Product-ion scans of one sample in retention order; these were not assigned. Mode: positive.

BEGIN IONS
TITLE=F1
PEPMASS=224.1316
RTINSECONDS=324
58.066 15
60.082 7
77.040 4
79.055 23
91.056 17
93.071 65
95.051 4
113.965 5
119.051 5
121.067 20
155.977 3
159.971 3
165.057 34
224.131 100
END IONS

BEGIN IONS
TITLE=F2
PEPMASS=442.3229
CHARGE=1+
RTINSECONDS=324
81.071 8
93.071 8
95.087 8
105.071 12
107.087 9
119.087 11
133.103 9
145.103 11
147.119 8
159.119 10
171.120 8
213.167 10
371.263 100
389.274 45
END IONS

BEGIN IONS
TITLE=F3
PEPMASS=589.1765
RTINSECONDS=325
108.082 10
211.126 14
299.143 19
318.165 14
333.188 52
343.169 9
346.196 100
348.211 38
392.202 10
406.217 22
421.239 10
464.224 100
465.232 53
589.172 12
END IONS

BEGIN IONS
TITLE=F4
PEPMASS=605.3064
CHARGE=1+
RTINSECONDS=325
124.078 22
138.093 12
148.078 9
166.089 19
180.104 100
285.127 7
289.158 9
299.142 20
301.158 13
303.142 8
303.174 29
480.220 40
482.234 12
587.292 11
END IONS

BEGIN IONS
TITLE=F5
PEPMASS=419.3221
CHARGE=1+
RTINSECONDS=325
57.071 55
71.087 100
85.102 52
91.869 3
121.030 6
127.150 8
149.025 87
END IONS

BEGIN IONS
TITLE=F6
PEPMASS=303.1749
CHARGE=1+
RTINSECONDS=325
81.058 2
96.082 3
110.098 2
120.082 7
121.090 7
124.077 26
136.114 3
137.062 4
138.093 9
180.104 100
243.152 9
267.153 3
285.129 2
303.174 21
END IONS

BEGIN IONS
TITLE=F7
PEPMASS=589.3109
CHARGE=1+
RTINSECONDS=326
108.082 8
211.126 14
299.143 17
318.164 10
332.178 9
333.188 46
343.169 8
346.196 92
348.211 32
406.218 18
464.224 100
465.232 53
466.239 7
589.309 70
END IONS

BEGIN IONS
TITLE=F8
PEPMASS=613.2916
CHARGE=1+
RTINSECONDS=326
81.071 15
126.024 100
145.103 15
157.103 19
159.119 17
199.151 19
209.135 31
213.167 15
227.146 18
319.246 22
337.257 27
462.273 94
480.284 55
498.295 31
END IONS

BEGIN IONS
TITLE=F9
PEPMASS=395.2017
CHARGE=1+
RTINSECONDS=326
96.082 6
120.083 20
121.090 5
124.077 28
198.094 18
211.102 5
212.110 30
226.126 38
254.120 6
270.116 6
271.124 100
272.132 63
313.187 4
395.202 84
END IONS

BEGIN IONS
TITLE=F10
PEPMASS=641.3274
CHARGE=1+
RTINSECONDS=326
120.083 5
124.078 23
138.093 9
162.094 13
180.104 100
208.100 6
216.105 13
244.101 6
262.111 8
280.122 6
290.106 6
303.174 39
308.117 25
398.213 14
END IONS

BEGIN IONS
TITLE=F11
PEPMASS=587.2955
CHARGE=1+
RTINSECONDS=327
297.127 20
316.149 20
328.148 10
330.165 10
331.172 29
344.180 81
346.195 18
360.212 32
390.186 12
404.202 22
462.208 100
463.216 69
464.223 20
587.294 73
END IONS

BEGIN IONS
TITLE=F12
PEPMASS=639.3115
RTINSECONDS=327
120.082 10
122.062 11
124.077 25
138.093 10
148.077 9
162.094 14
166.089 8
180.104 100
206.084 11
216.105 13
301.159 57
303.173 18
308.117 23
429.171 13
END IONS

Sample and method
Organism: Mus musculus
Instrument: Q Exactive
Study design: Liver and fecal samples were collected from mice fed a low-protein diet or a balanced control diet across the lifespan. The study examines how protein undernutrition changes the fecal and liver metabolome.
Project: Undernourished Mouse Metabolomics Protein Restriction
